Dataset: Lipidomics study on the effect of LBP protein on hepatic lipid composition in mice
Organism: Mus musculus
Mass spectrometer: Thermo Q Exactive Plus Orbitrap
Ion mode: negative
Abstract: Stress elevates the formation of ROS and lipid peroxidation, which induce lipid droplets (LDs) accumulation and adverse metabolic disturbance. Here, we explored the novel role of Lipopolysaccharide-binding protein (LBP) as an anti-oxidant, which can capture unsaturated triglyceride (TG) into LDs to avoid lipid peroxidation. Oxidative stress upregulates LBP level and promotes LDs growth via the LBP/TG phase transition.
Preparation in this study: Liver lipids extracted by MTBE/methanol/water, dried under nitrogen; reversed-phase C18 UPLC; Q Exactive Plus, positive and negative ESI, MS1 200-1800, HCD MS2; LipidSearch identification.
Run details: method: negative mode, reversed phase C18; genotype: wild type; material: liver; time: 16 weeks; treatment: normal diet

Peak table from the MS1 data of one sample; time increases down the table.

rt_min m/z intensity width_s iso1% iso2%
10.56 329.2311 7.2e4 62 - -
10.56 243.0856 6.9e4 36 - -
10.56 313.2000 6.9e4 22 - -
10.56 208.8817 6.6e4 7 - -
10.56 214.1431 6.4e4 37 - -
10.56 209.0800 6.4e4 11 - -
10.58 362.8730 1.7e5 218 - -
10.58 928.5144 1.6e5 8 - -
10.58 1025.4487 1.3e5 7 - -
10.58 777.6094 1.2e5 6 - -
10.58 307.0339 1.1e5 44 - -
10.58 307.1893 1.1e5 30 - -
10.58 864.6101 1.1e5 8 - -
10.58 214.9498 8.6e4 60 - -
10.58 486.3483 8.0e4 37 - -
10.58 363.8734 7.9e4 21 - -
10.58 309.1689 7.9e4 28 - -
10.58 390.9039 7.7e4 14 - -
10.58 270.2138 7.5e4 32 - -
10.58 255.1219 7.0e4 34 - -
10.58 208.0631 6.7e4 18 - -
10.58 472.3330 5.9e4 32 - -
10.58 217.1060 5.5e4 36 - -
10.60 1038.4828 3.1e5 7 61 -
10.60 892.4800 2.6e5 10 49 -
10.60 886.4815 2.5e5 10 40 -
10.60 1032.4664 2.1e5 8 - -
10.60 918.4826 2.1e5 10 91 -
10.60 916.4256 1.9e5 8 46 -
10.60 915.5918 1.8e5 6 - -
10.60 948.5024 1.7e5 10 81 -
10.60 377.0829 1.2e5 22 - -
10.60 986.4694 1.1e5 8 - -
10.60 1116.4253 1.1e5 8 - -
10.60 960.4679 1.1e5 10 - -
10.60 225.1112 9.4e4 41 - -
10.60 213.0750 8.5e4 37 - -
10.60 239.1271 6.8e4 76 - -
10.60 269.1375 5.9e4 23 - -
10.60 223.1323 4.8e4 22 - -
10.63 868.6019 3.1e5 7 - -
10.63 1048.4383 1.9e5 8 57 -
10.63 906.6190 8.0e4 7 - -
10.65 452.9197 1.8e5 6 - -
10.65 762.5617 1.6e5 7 53 -
10.65 215.0307 6.7e4 28 - -
10.67 1016.5770 2.0e5 6 - -
10.67 493.2387 1.1e5 14 - -
10.70 846.5737 3.5e5 7 57 42
10.70 914.5600 2.4e5 6 41 32
10.70 1054.5470 1.5e5 6 - -
10.70 982.5481 1.2e5 8 - -
10.70 1070.5183 1.2e5 6 - -
10.70 1002.5324 1.1e5 8 - -
10.70 940.5623 1.0e5 6 - -
10.70 1129.5547 6.8e4 7 - -
10.70 1196.5379 5.6e4 10 - -
10.70 700.4778 5.0e4 42 - -
10.70 346.0157 4.4e4 16 - -
10.72 387.1118 2.1e5 15 - -
10.72 986.5599 1.8e5 7 - -
10.72 214.1506 1.6e5 6 - -
10.72 341.1063 1.3e5 10 - -
10.72 789.6109 9.8e4 6 - -
10.72 788.5763 9.4e4 7 - -
10.72 762.5032 7.2e4 18 - -
10.72 214.1571 7.2e4 6 - -
10.72 827.5584 6.3e4 10 - -
10.72 738.5044 6.0e4 16 - -
10.72 467.2395 4.6e4 10 - -
10.74 1455.3661 2.2e5 5 - -
10.74 878.5929 2.1e5 7 54 -
10.74 838.5921 8.5e4 5 - -
10.74 229.9354 5.0e4 7 - -
10.74 756.5488 4.6e4 8 - -
10.74 214.0128 4.6e4 19 - -
10.74 282.2501 4.0e4 60 - -
10.77 872.4924 3.4e5 7 63 -
10.77 842.5278 3.2e5 7 53 -
10.77 886.5766 2.6e5 8 51 -
10.77 940.4790 2.5e5 8 54 -
10.77 956.4530 2.3e5 7 45 -
10.77 827.5125 2.3e5 5 35 -
10.77 826.4965 1.9e5 8 - -
10.77 1008.4661 1.7e5 7 38 -
10.77 1487.0789 1.7e5 5 - -
10.77 862.4842 1.6e5 7 - -
10.77 840.5017 1.4e5 7 47 -
10.77 1590.8396 1.4e5 7 81 -
10.77 770.5570 1.4e5 8 - -
10.77 910.5146 1.3e5 5 - -
10.77 924.5046 1.3e5 7 - -
10.77 856.5194 1.2e5 7 65 -
10.77 892.4282 9.9e4 5 - -
10.77 894.4831 9.4e4 8 84 -
10.77 936.4685 8.9e4 8 - -
10.77 1489.3585 8.1e4 5 - -
10.77 243.1947 7.1e4 16 - -
10.77 215.0658 6.8e4 43 - -
10.77 363.7166 6.2e4 5 - -
